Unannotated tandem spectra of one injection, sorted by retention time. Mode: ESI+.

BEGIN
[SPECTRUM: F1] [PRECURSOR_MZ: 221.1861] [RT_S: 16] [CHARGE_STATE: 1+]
m/z, I
215.962, 27
198.985, 12
197.952, 75
195.936, 12
184.013, 9
179.991, 10
170.991, 5
104.107, 100
84.960, 4
END

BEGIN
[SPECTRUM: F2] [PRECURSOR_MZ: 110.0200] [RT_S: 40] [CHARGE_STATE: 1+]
m/z, I
96.010, 10
87.004, 100
77.999, 23
72.938, 5
69.934, 22
55.019, 4
END

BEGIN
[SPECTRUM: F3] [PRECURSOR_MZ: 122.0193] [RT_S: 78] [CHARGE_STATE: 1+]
m/z, I
122.019, 100
120.023, 1
116.966, 1
107.073, 3
104.009, 5
99.003, 5
97.008, 23
95.049, 1
84.960, 7
78.997, 6
60.987, 3
END

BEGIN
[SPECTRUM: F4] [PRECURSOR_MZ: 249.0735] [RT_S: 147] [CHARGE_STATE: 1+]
m/z, I
249.074, 29
243.088, 36
226.955, 100
226.060, 47
217.055, 49
208.944, 85
208.050, 11
203.939, 67
185.928, 37
110.975, 14
END

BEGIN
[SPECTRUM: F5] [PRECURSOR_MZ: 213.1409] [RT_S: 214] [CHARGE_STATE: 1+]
m/z, I
213.142, 100
201.923, 10
197.112, 7
195.132, 15
171.082, 7
167.085, 8
149.940, 22
145.043, 33
144.155, 7
129.048, 26
88.075, 11
55.935, 6
53.008, 6
END

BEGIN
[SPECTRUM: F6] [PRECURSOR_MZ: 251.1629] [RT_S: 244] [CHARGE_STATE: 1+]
m/z, I
251.162, 100
233.153, 12
227.955, 8
209.944, 10
204.938, 7
187.918, 9
163.075, 7
93.877, 6
91.122, 5
72.937, 5
71.085, 5
63.056, 4
END

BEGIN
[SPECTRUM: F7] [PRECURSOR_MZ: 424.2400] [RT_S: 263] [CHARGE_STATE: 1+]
m/z, I
424.238, 100
362.162, 6
266.036, 6
122.919, 6
115.944, 5
END

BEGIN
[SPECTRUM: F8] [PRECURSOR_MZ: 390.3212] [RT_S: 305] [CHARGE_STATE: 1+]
m/z, I
105.071, 85
95.049, 100
93.070, 85
END

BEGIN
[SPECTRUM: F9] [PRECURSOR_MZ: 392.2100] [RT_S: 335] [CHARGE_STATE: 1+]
m/z, I
369.195, 46
352.190, 11
351.185, 100
351.149, 6
333.173, 57
255.090, 5
247.086, 14
243.091, 18
229.075, 56
213.080, 20
211.065, 4
END

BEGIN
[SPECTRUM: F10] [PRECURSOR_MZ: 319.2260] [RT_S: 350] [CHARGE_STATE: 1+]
m/z, I
319.224, 100
301.216, 31
297.102, 7
279.090, 13
205.122, 7
185.133, 11
157.101, 7
145.101, 12
131.086, 17
119.086, 7
117.070, 7
105.070, 6
93.070, 14
91.054, 12
81.070, 13
79.054, 7
71.086, 16
69.070, 12
END

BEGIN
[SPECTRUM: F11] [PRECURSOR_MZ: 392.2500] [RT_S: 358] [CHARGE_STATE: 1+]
m/z, I
392.248, 100
386.093, 2
384.971, 2
327.809, 2
268.008, 2
261.145, 3
184.073, 3
114.961, 2
50.991, 2
END

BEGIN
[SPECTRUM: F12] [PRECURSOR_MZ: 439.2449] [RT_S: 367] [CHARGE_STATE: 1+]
m/z, I
439.245, 100
356.199, 6
184.073, 21
104.107, 6
END

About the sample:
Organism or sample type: Mus musculus
MS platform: Q Exactive
This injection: method: C18 reverse phase, positive ESI, Q Exactive; sex: female; extract: methanol-water (1:1)
Study: ABX 3D Mouse Plates 17-21
